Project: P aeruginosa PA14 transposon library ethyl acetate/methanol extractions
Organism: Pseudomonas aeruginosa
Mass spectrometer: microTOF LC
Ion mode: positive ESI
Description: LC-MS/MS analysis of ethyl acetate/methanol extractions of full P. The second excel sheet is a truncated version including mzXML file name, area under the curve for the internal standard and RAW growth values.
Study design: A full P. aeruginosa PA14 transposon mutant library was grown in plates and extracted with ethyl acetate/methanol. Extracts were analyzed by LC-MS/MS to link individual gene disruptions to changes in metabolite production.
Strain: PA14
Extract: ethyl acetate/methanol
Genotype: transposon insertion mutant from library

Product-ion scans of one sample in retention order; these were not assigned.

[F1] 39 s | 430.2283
203.098 100
70.066 32
283.089 23
244.127 21
185.091 17
209.090 16
141.110 16
213.091 15
138.088 15
170.151 14
328.075 11
371.203 11
86.093 11
183.116 10
237.087 10
300.118 10
211.095 10
215.134 10
241.077 10
261.064 10
84.047 9
155.076 9
157.091 9
188.069 9
315.135 9
229.155 9
217.092 8
228.138 8
314.129 8
332.140 8
113.104 8
235.079 8
275.111 8
350.105 8
142.103 7
173.090 7

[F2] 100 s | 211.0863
168.065 100
196.059 56
183.088 25
184.089 14
169.064 13
167.056 13
181.081 10
197.064 10
80.052 10
91.999 7
192.067 7
178.048 7
179.053 6
118.051 6
154.078 5
138.135 5
145.052 5
141.110 5
129.066 4
193.076 4
198.073 4

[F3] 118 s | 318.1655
300.170 100
227.114 46
244.165 20
153.106 19
147.112 16
120.081 15
181.097 15
301.172 14
283.140 12
255.116 11
84.078 10
200.119 9
130.066 9
254.138 9
217.130 8
135.095 7
176.086 6
209.137 6
228.119 6
256.104 6
282.156 6
136.053 5
125.072 5
199.119 5
174.126 5
161.078 5
267.135 5
71.070 4
117.070 4
151.078 4
167.107 4
187.109 4
204.087 4
270.186 4
154.102 4
150.077 4

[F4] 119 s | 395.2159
266.122 100
155.088 61
249.098 39
110.071 32
217.111 24
229.156 20
168.096 19
226.119 17
363.170 16
131.051 15
176.081 14
267.132 13
314.184 13
111.066 12
231.082 11
243.133 11
84.077 11
166.089 11
245.147 11
86.099 11
156.095 11
238.126 11
70.066 10
83.057 10
183.149 10
211.137 10
218.118 10
129.067 10
197.091 10
278.165 10
293.151 10
209.109 10
306.160 10
163.084 9
327.096 9
98.056 9

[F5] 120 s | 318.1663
300.172 100
244.162 60
301.167 45
227.117 29
84.082 27
153.102 24
181.101 22
245.168 20
226.154 18
255.111 17
125.071 16
283.105 16
130.068 14
120.083 13
256.119 13
185.087 13
209.113 12
160.075 11
203.121 11
110.074 10
217.131 10
182.075 9
103.054 8
121.081 8
199.110 8
137.085 7
176.089 7
134.075 7
159.087 7
225.150 7
315.125 7
242.080 7
155.109 7
284.151 7
97.074 6
147.107 6

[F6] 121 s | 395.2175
266.124 100
155.091 69
110.073 61
217.119 61
249.098 38
322.178 19
156.093 19
339.205 17
235.115 17
328.138 15
267.122 14
70.066 13
345.162 13
314.173 12
248.110 12
363.183 12
176.087 12
198.122 11
302.152 11
193.097 10
226.117 10
276.170 9
218.119 9
208.104 9
199.107 8
207.111 8
182.103 7
221.101 7
330.183 7
209.094 7
375.268 7
206.121 6
300.141 6
167.064 6
250.102 6
83.056 6

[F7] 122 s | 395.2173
266.126 100
155.092 49
110.071 38
249.101 36
217.118 28
221.102 23
199.111 20
70.069 18
209.100 14
345.168 13
245.112 11
363.183 10
334.190 10
181.094 9
335.181 9
250.110 7
207.132 7
322.168 7
298.699 7
346.155 7
179.139 6
92.060 6
220.109 6
215.097 6
329.209 6
239.144 6
267.119 6
178.134 6
200.065 6
272.149 6
184.070 5
246.128 5
328.142 5
339.206 5
183.152 5
226.128 5

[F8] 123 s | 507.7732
217.116 100
314.172 74
266.124 56
363.180 38
296.163 33
208.107 28
474.208 27
446.222 24
346.164 23
345.167 23
237.116 23
110.072 22
155.091 21
246.126 19
191.085 17
209.089 15
213.122 14
475.203 13
328.185 13
181.102 12
218.122 12
70.069 12
195.113 10
286.139 10
327.166 10
300.141 10
101.071 10
476.271 10
226.124 10
244.137 9
491.230 9
223.124 9
315.188 9
319.679 9
183.147 9
261.123 9

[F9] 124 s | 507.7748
217.118 100
314.171 60
266.124 43
363.176 36
474.215 34
345.168 24
473.227 21
491.237 21
346.156 20
237.118 17
180.113 16
191.085 15
235.116 14
155.095 13
364.175 12
209.093 12
246.124 11
218.118 11
70.068 11
110.074 10
342.184 10
195.111 9
475.215 9
249.094 9
476.261 9
208.110 8
328.178 8
213.123 8
446.218 8
315.174 8
101.070 7
181.094 7
327.150 7
199.107 7
239.139 6
328.689 6

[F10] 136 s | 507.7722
217.117 100
314.166 59
345.165 49
363.178 45
237.118 41
266.126 41
110.072 34
213.119 30
346.148 28
474.207 27
364.170 25
300.142 23
244.163 22
286.133 20
473.223 20
491.236 19
446.210 19
215.138 18
355.206 18
476.257 18
248.110 17
233.103 17
101.065 16
235.123 15
245.107 15
229.148 15
312.194 14
204.097 13
422.178 13
176.072 13
319.200 12
138.060 12
411.494 12
366.674 12
191.087 11
198.112 11

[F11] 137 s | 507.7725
217.118 100
314.169 74
363.173 74
266.122 46
229.151 35
244.165 34
181.099 32
155.092 30
474.209 28
104.053 27
346.151 26
110.070 25
315.176 25
328.684 22
237.113 22
232.123 20
249.089 20
208.103 17
101.067 17
286.142 17
199.109 16
201.102 16
169.130 15
191.082 15
475.224 15
246.114 14
328.178 14
345.162 14
364.174 14
300.138 13
183.154 13
285.130 12
491.242 12
319.160 12
356.107 12
448.264 12

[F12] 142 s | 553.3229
230.114 100
229.155 97
212.101 28
211.144 26
245.115 19
244.133 15
325.183 14
183.143 14
213.096 13
326.182 12
214.102 11
440.260 9
343.195 9
70.066 9
231.120 8
394.399 8
167.086 7
309.143 7
156.071 7
197.133 7
289.169 6
195.072 5
166.099 5
136.082 5
537.310 5
184.100 5
229.964 5
239.110 5
248.248 5
252.170 5
441.249 5
297.191 4
375.663 4
480.236 4
200.146 4
255.084 4

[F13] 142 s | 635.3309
314.169 100
217.116 31
244.131 21
315.176 18
296.159 16
341.179 11
322.176 10
211.140 9
391.239 9
392.184 9
86.096 8
229.149 8
398.651 7
245.125 7
133.058 7
339.195 7
501.205 6
300.199 6
585.217 6
274.161 6
199.140 6
360.136 6
295.167 6
148.074 5
167.116 5
263.131 5
264.122 5
326.139 5
181.105 5
294.142 5
415.213 5
190.050 5
213.096 5
227.105 5
234.162 5
247.124 5

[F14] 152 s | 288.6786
110.070 100
178.133 85
223.155 58
251.147 41
116.070 28
70.067 14
179.136 11
252.151 10
138.068 9
224.162 7
234.124 6
146.083 5
206.127 5
96.066 5
99.063 5
111.073 5
158.060 4
167.073 4
180.131 4
186.099 4

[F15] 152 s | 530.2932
229.156 100
155.081 30
230.157 13
286.178 13
245.125 11
127.088 11
383.229 11
217.126 7
274.152 6
285.146 6
120.082 5
232.945 5
270.145 5
342.751 5
246.134 5
244.085 5
381.095 5
284.132 4
173.125 4
376.221 4

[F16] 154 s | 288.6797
110.072 100
178.133 80
223.156 51
116.070 24
95.062 20
251.150 19
206.126 12
224.158 11
70.066 11
93.043 10
83.063 10
179.134 8
111.072 6
207.135 5
193.154 4
252.153 4

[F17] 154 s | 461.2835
263.138 100
360.189 81
169.132 34
197.129 24
264.139 20
70.067 14
364.219 12
120.083 10
361.200 8
98.063 8
170.137 6
195.109 6
209.109 5
349.189 5
271.120 4
249.113 4
300.951 4
224.185 4
251.143 4

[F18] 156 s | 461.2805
263.138 100
360.193 95
461.275 49
197.130 39
169.132 38
361.200 24
264.137 19
318.222 12
70.065 10
126.058 10
364.217 9
138.053 8
365.221 8
170.133 7
195.112 6
229.121 6
154.086 6
231.110 6
98.060 5
153.130 5
87.096 5
185.057 5
245.120 5
419.825 5
370.149 5
279.123 5
72.084 4
246.144 4
251.143 4
212.107 4
178.134 4
215.153 4
325.219 4
177.998 4

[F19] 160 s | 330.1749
169.096 100
298.161 82
141.102 77
217.135 74
270.158 44
120.081 40
183.109 38
72.084 33
199.113 30
245.128 29
70.062 29
299.157 21
170.096 19
227.088 19
102.054 17
152.086 16
252.140 14
316.176 14
225.125 13
126.054 12
146.106 12
123.091 11
121.078 11
175.042 10
130.046 10
140.959 10
84.048 10
148.077 10
151.080 10
192.024 10
73.088 9
138.143 9
209.094 9
229.098 9
118.087 9
142.108 9

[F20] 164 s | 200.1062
200.105 100
184.075 71
185.081 45
159.067 35
172.070 22
160.070 16
198.086 12
145.037 10
144.079 8
171.074 8
103.054 8
170.052 8
183.076 7
118.065 7
158.055 7
168.076 7
130.066 6
156.087 6
174.975 6
115.058 6
142.066 6
165.174 5

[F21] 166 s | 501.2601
230.114 100
213.090 49
233.136 45
155.079 37
261.124 34
183.156 25
86.099 22
218.137 22
301.190 21
365.219 19
120.083 19
285.205 17
136.075 15
391.187 15
238.051 15
302.142 14
115.086 14
128.091 14
229.096 14
156.082 13
240.164 13
217.131 13
223.155 13
245.119 13
87.096 12
211.145 12
488.177 12
234.128 12
247.055 12
280.691 12
326.209 12
330.181 12
224.166 12
173.091 11
207.160 11
476.260 11

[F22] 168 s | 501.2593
230.113 100
155.081 36
213.085 29
233.126 26
337.222 25
183.150 22
217.134 20
261.124 20
245.126 19
301.193 17
252.134 16
120.082 15
231.111 14
365.226 14
204.138 14
133.060 12
408.191 11
229.098 10
136.078 9
127.086 9
269.165 9
70.067 9
240.170 9
263.139 7
329.184 7
390.182 6
338.225 6
434.262 5
241.169 5
259.122 5
146.060 5
399.200 5
321.768 5
340.194 4
229.987 4
447.040 4

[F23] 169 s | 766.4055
229.154 100
302.146 15
155.081 14
337.224 13
365.219 9
530.294 9
594.320 8
230.151 7
252.134 7
376.225 6
127.085 6
531.301 5
217.130 5
261.123 4
595.334 4

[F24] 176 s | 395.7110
217.131 100
136.077 80
245.128 33
261.122 24
229.149 24
155.082 21
70.067 18
218.136 13
98.061 13
173.091 12
183.147 11
132.078 10
120.077 10
318.150 9
371.192 8
286.177 8
115.085 8
233.128 8
118.093 8
119.051 8
364.212 8
243.113 7
272.191 7
228.115 7
172.111 7
390.172 6
358.179 6
158.092 6
230.123 6
137.066 6
147.039 6
197.127 6
227.105 6
262.013 6
244.118 5
169.138 5

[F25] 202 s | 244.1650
244.169 100
159.065 67
172.074 25
160.069 18
185.083 15
173.086 12
145.052 10
144.041 9
184.074 9
242.155 8
168.082 7
217.131 7
131.066 7
212.135 7
186.099 7
158.061 6
174.091 6
176.073 6
224.128 6
198.087 6
226.117 6

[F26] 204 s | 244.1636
159.066 100
172.074 36
158.062 26
173.074 21
198.088 20
184.073 19
216.100 19
242.138 12
160.075 8
183.062 8
177.038 8
212.101 7
175.061 7
197.088 6
226.117 6
186.069 6
189.067 6
103.054 6
168.079 6
132.038 6
145.052 6
147.070 6
176.073 6
190.956 6

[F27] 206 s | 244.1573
159.067 100
242.157 48
198.086 19
172.079 18
168.079 16
185.077 16
160.071 15
173.078 13
184.075 13
212.107 12
158.060 11
186.085 11
183.067 10
214.121 9
163.051 8
130.068 8
154.054 8
146.059 8
93.066 7
177.063 7
213.110 7
157.091 7
162.051 6
196.064 6
197.078 6
175.056 5

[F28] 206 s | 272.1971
272.198 100
270.188 45
159.068 26
172.075 24
184.069 19
160.073 12
186.090 11
158.060 10
256.052 10
187.095 8
256.197 8
201.076 8
198.095 7
225.082 7
211.095 7
224.056 7
169.088 6
179.062 6
231.933 6
185.082 5

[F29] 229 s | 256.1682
184.075 100
159.064 96
198.090 94
158.060 88
185.081 72
172.075 43
175.065 41
183.064 39
186.055 38
130.063 32
171.059 29
147.070 26
155.061 22
144.038 21
212.099 21
170.089 20
196.066 19
160.073 18
174.046 18
176.069 18
84.961 18
156.079 18
188.071 18
199.096 17
179.088 16
254.142 15
129.074 15
167.122 15
249.093 14
182.098 14
131.058 13
187.062 13
224.108 13
146.059 12
200.074 12
132.045 12

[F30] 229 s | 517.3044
260.163 100
258.147 27
292.147 12
261.178 11
211.086 10
159.071 9
342.962 9
171.075 8
191.027 7
259.142 7
230.160 7
216.033 7
408.164 7
515.244 7
145.037 6
186.090 6
244.172 6
173.091 5
249.133 5

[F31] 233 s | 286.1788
286.182 100
184.072 59
186.079 52
159.068 41
198.086 39
172.071 38
175.061 36
188.069 31
156.082 29
146.060 24
162.055 23
270.189 22
118.065 18
183.064 16
187.048 16
199.146 16
202.090 15
147.070 14
199.054 14
200.101 14
160.071 13
212.106 13
210.097 13
170.110 11
145.121 10
158.068 10
284.323 10
171.117 9

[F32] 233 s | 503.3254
244.170 100
260.166 26
245.175 15
159.068 6
297.203 5
258.164 4

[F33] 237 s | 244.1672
244.166 100
159.066 33
172.074 15
160.075 8
161.071 7
184.081 7
242.149 6
186.053 4
183.068 4
175.061 4
165.043 4
197.101 4
202.081 4
130.068 3
187.048 3
172.998 3
173.082 3
146.063 3
203.097 3

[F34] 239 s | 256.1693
175.064 100
159.068 90
186.049 72
188.067 54
184.075 50
147.067 40
172.072 23
176.063 20
130.036 20
202.080 18
168.070 17
170.101 17
185.095 15
119.065 15
123.126 14
122.067 13
145.036 13
103.054 12
144.048 12
212.050 11
146.051 10
173.082 10
223.135 10
183.076 9

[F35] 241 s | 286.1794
286.181 100
159.067 31
198.091 25
188.071 18
172.074 18
175.062 16
184.071 15
183.068 15
199.095 12
185.080 11
268.168 11
158.062 11
240.138 8
170.093 8
186.059 8
202.089 8
144.042 8
176.066 8
212.101 8
146.058 7
201.074 7
174.057 6
160.072 6
161.071 6
216.107 6
187.054 6
162.051 6
171.067 5
269.174 5
130.068 5
141.990 5
241.134 5
129.066 5
278.197 5
210.087 4
256.184 4

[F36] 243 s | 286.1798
286.181 100
198.092 55
184.076 50
159.065 43
158.059 38
185.080 36
175.064 24
199.096 21
188.068 17
174.056 16
186.081 14
226.123 13
172.073 13
160.074 13
202.082 12
284.203 11
213.112 9
146.061 8
270.181 8
162.060 7
163.051 7
170.056 7
200.095 7
210.097 6
176.072 5
212.104 5
183.065 5
240.140 5
187.104 5
238.119 5
161.073 5
201.080 5
222.061 5
208.069 5
259.183 5
115.051 4

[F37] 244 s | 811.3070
425.135 100
426.142 18
229.156 14
431.119 11
270.186 9
654.953 8
427.197 6
298.137 6
294.177 6

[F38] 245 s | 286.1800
286.179 100
198.090 46
159.066 43
172.076 27
184.075 22
185.082 22
188.068 17
284.193 16
186.059 13
158.061 13
162.055 12
175.065 11
147.063 11
199.097 11
146.062 11
200.099 10
202.081 9
176.068 8
144.043 8
201.076 7
212.107 7
183.068 7
160.073 7
268.162 6
240.136 6
174.051 6
168.079 5
156.081 5
115.058 4
226.119 4
98.069 4
130.065 3
163.060 3
242.160 3
241.125 3
145.044 3

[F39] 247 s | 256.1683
172.075 100
159.066 95
186.054 87
256.168 53
175.061 39
184.074 33
188.067 30
130.066 20
173.079 18
185.080 17
146.057 15
168.084 12
160.073 10
200.064 10
209.072 10
189.076 9
210.078 9
132.089 9
202.085 8
162.051 8
176.072 7
97.074 7
128.047 7
167.080 7
104.046 7
170.059 6
138.097 6
174.048 6
116.051 6
158.067 5
241.178 5
243.053 5
147.062 5
185.919 4

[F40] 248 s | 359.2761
260.164 100
261.163 14
175.058 11
258.188 7
186.046 7
262.164 6
189.076 6
224.241 5
147.070 4
